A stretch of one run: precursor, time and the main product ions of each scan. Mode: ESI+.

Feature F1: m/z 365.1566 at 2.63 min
strong (>30%): 365.157
medium (5-30%): 158.117 363.159
weak (<5%): 86.097 150.059 159.124 168.068 178.083 179.068 182.084 183.103 188.066 189.079 195.085 206.084 207.089 217.075 261.100 269.087 305.151 306.158 321.137 324.138 335.123 345.694 347.172 363.115 363.237

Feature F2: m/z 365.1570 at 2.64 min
strong (>30%): 363.163 365.157
medium (5-30%): 158.117 305.158
weak (<5%): 105.923 110.069 120.079 131.015 135.054 137.111 150.062 152.083 153.066 159.119 159.145 169.131 182.081 189.097 206.081 207.079 207.097 208.117 215.118 222.123 229.151 231.116 338.825 347.158

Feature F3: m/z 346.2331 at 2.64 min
strong (>30%): 89.059 133.085 327.201 328.204
medium (5-30%): 177.112 329.206
weak (<5%): 87.043 90.062 134.088 178.114 221.138 239.148 283.174 309.189 344.228

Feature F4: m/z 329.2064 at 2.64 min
strong (>30%): 89.059 133.085 177.112 327.201
medium (5-30%): 134.088 178.115 239.148 283.174
weak (<5%): 86.095 87.044 90.061 91.068 107.069 120.079 131.068 135.097 151.099 179.117 195.120 221.139 222.139 240.153 284.175 309.194 311.194 329.207

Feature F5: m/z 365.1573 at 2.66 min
strong (>30%): 363.162 365.159
medium (5-30%): 305.156
weak (<5%): 84.080 215.094 251.083 262.093 306.157 347.178 363.092

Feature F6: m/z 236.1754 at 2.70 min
strong (>30%): 236.175
medium (5-30%): 84.077 86.093 121.062 124.047 142.093 151.112 163.127 171.091 176.131 178.077 201.062 207.050 209.080 213.922 214.074 218.158 219.115 225.141 230.157

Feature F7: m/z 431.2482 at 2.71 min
strong (>30%): 431.246
medium (5-30%): 116.069 120.072 124.076 129.101 134.069 167.121 169.048 174.056 184.127 193.104 213.118 247.135 257.102 270.138 272.179 273.086 273.131 318.687 325.075 386.123 398.074 412.206 413.235 414.200 423.671 429.211 429.239

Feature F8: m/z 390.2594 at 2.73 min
strong (>30%): 89.059 133.085 371.228
medium (5-30%): 177.112 372.231 388.254
weak (<5%): 87.043 90.062 134.089 178.115 221.138 265.164 283.175 327.200 353.217 373.233

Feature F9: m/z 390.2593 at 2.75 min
strong (>30%): 89.059 133.085 371.227
medium (5-30%): 177.112 372.231 388.254
weak (<5%): 87.043 90.063 134.089 178.115 221.138 239.148 265.164 283.175 327.201 373.234

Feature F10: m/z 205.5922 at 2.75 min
strong (>30%): 161.064 183.078
medium (5-30%): 86.095 98.976 126.046 139.050 145.014 148.056 149.068 159.047 163.025 174.079 181.039 185.077
weak (<5%): 84.080 95.061 107.041 124.075 131.068 134.059 138.096 141.089 147.109 160.085 184.081 187.071 188.092 189.013

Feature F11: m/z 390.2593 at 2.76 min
strong (>30%): 89.059 133.085 371.228
medium (5-30%): 177.112 372.230 388.254
weak (<5%): 87.043 90.061 134.090 178.115 221.136 239.150 265.163 283.174 327.202 373.234

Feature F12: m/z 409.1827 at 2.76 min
strong (>30%): 407.188 409.185
medium (5-30%): 349.183
weak (<5%): 103.122 104.071 350.190 351.190 394.231 407.130

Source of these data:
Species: Homo sapiens
MS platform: maXis impact HD
Sample: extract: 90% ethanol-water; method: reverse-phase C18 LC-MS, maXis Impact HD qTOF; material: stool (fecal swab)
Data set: American Gut Phase 1 - Metabolomics
Accession: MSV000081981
